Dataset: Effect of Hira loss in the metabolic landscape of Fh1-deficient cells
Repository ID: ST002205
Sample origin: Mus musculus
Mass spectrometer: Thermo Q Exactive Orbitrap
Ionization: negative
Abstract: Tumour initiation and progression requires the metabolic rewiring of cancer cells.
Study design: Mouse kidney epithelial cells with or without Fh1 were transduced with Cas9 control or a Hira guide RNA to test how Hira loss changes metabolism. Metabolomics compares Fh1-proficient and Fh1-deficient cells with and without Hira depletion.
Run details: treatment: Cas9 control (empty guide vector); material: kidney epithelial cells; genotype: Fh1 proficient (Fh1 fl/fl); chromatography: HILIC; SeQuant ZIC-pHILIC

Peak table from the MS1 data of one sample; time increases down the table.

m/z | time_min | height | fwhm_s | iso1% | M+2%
132.030 | 11.74 | 8.5e5 | 9 | - | -
184.062 | 11.74 | 6.8e5 | 12 | - | -
195.051 | 11.74 | 4.7e5 | 12 | - | -
154.062 | 11.74 | 1.4e5 | 10 | - | -
154.037 | 11.74 | 1.4e5 | 9 | - | -
326.125 | 11.74 | 1.4e5 | 10 | - | -
174.955 | 11.74 | 1.3e5 | 9 | - | -
174.041 | 11.74 | 1.2e5 | 7 | - | -
145.124 | 11.74 | 9.5e4 | 65 | - | -
411.091 | 11.74 | 9.1e4 | 5 | - | -
215.093 | 11.74 | 8.8e4 | 9 | - | -
347.040 | 11.74 | 8.4e4 | 8 | - | -
103.999 | 11.76 | 9.0e5 | 8 | - | -
146.046 | 11.76 | 8.6e5 | 9 | 5 | -
116.929 | 11.76 | 6.1e5 | 10 | - | -
254.883 | 11.76 | 5.9e5 | 8 | - | -
252.885 | 11.76 | 5.6e5 | 9 | - | -
80.917 | 11.76 | 4.0e5 | 6 | - | -
78.919 | 11.76 | 3.9e5 | 10 | - | -
154.948 | 11.76 | 3.2e5 | 9 | - | -
235.954 | 11.76 | 2.7e5 | 7 | - | -
232.925 | 11.76 | 2.5e5 | 8 | - | -
173.958 | 11.76 | 2.2e5 | 9 | - | -
164.036 | 11.76 | 1.9e5 | 12 | - | -
125.900 | 11.76 | 1.8e5 | 16 | - | -
343.068 | 11.76 | 1.8e5 | 43 | - | -
201.041 | 11.76 | 1.3e5 | 14 | - | -
104.035 | 11.76 | 1.2e5 | 14 | - | -
330.862 | 11.76 | 1.2e5 | 7 | - | -
313.932 | 11.76 | 1.2e5 | 6 | - | -
170.083 | 11.76 | 1.2e5 | 20 | - | -
269.104 | 11.76 | 1.2e5 | 13 | - | -
227.093 | 11.76 | 1.0e5 | 14 | - | -
216.088 | 11.76 | 1.0e5 | 8 | - | -
328.059 | 11.76 | 9.9e4 | 12 | - | -
155.002 | 11.76 | 9.5e4 | 15 | - | -
246.074 | 11.78 | 1.1e6 | 5 | - | -
231.028 | 11.78 | 6.2e5 | 8 | - | -
272.884 | 11.78 | 3.1e5 | 8 | - | -
195.906 | 11.78 | 2.9e5 | 8 | - | -
312.973 | 11.78 | 2.0e5 | 8 | - | -
88.988 | 11.78 | 1.4e5 | 10 | - | -
245.068 | 11.78 | 1.1e5 | 17 | - | -
192.912 | 11.78 | 9.4e4 | 8 | - | -
222.765 | 11.78 | 8.5e4 | 19 | - | -
137.987 | 11.78 | 8.3e4 | 12 | - | -
259.023 | 11.80 | 1.2e6 | 7 | 7 | -
252.925 | 11.80 | 7.9e5 | 5 | - | -
136.992 | 11.80 | 6.9e5 | 13 | - | -
234.914 | 11.80 | 4.9e5 | 5 | - | -
198.992 | 11.80 | 2.0e5 | 29 | - | -
309.006 | 11.80 | 1.9e5 | 5 | - | -
152.987 | 11.80 | 1.6e5 | 17 | - | -
461.161 | 11.80 | 9.6e4 | 15 | - | -
326.989 | 11.82 | 4.8e5 | 8 | - | -
182.997 | 11.82 | 2.1e5 | 9 | - | -
194.938 | 11.84 | 8.9e5 | 5 | - | -
265.149 | 11.84 | 3.2e5 | 22 | - | -
197.895 | 11.84 | 3.1e5 | 10 | - | -
236.984 | 11.84 | 2.9e5 | 9 | - | -
363.126 | 11.84 | 1.7e5 | 10 | - | -
194.901 | 11.84 | 1.5e5 | 9 | - | -
234.969 | 11.84 | 1.3e5 | 12 | - | -
264.743 | 11.84 | 9.2e4 | 29 | - | -
135.945 | 11.86 | 2.4e5 | 45 | - | -
404.054 | 11.88 | 2.6e5 | 15 | - | -
504.013 | 11.88 | 2.2e5 | 27 | - | -
96.994 | 11.88 | 1.5e5 | 17 | - | -
221.061 | 11.88 | 1.4e5 | 10 | - | -
137.941 | 11.88 | 9.9e4 | 7 | - | -
394.847 | 11.90 | 2.2e5 | 9 | - | -
432.857 | 11.90 | 1.4e5 | 13 | - | -
200.944 | 11.90 | 8.5e4 | 10 | - | -
98.974 | 11.92 | 6.5e5 | 15 | - | -
236.903 | 11.92 | 5.3e5 | 8 | - | -
427.027 | 11.92 | 3.6e5 | 21 | 26 | -
280.036 | 11.92 | 3.5e5 | 15 | - | -
475.990 | 11.92 | 1.1e5 | 12 | - | -
474.813 | 11.92 | 1.1e5 | 10 | - | -
684.832 | 11.92 | 1.0e5 | 15 | - | -
73.232 | 11.92 | 9.1e4 | 8 | - | -
378.013 | 11.92 | 8.8e4 | 10 | - | -
158.926 | 11.94 | 6.3e5 | 21 | - | -
524.000 | 11.94 | 3.4e5 | 15 | - | -
322.045 | 11.94 | 2.6e5 | 15 | - | -
198.918 | 11.94 | 1.9e5 | 21 | - | -
652.757 | 11.94 | 1.8e5 | 7 | - | -
100.041 | 11.94 | 1.5e5 | 94 | - | -
132.947 | 11.94 | 1.2e5 | 5 | - | -
71.014 | 11.96 | 6.7e5 | 5 | - | -
216.929 | 11.96 | 5.1e5 | 25 | - | -
406.035 | 11.96 | 3.1e5 | 23 | - | -
118.952 | 11.96 | 3.0e5 | 13 | - | -
110.025 | 11.96 | 2.3e5 | 96 | - | -
175.947 | 11.96 | 2.0e5 | 18 | - | -
72.993 | 11.96 | 1.2e5 | 6 | - | -
398.887 | 11.96 | 1.2e5 | 12 | - | -
176.951 | 11.96 | 1.1e5 | 10 | - | -
316.870 | 11.96 | 9.8e4 | 12 | - | -
173.082 | 11.96 | 9.1e4 | 3 | - | -
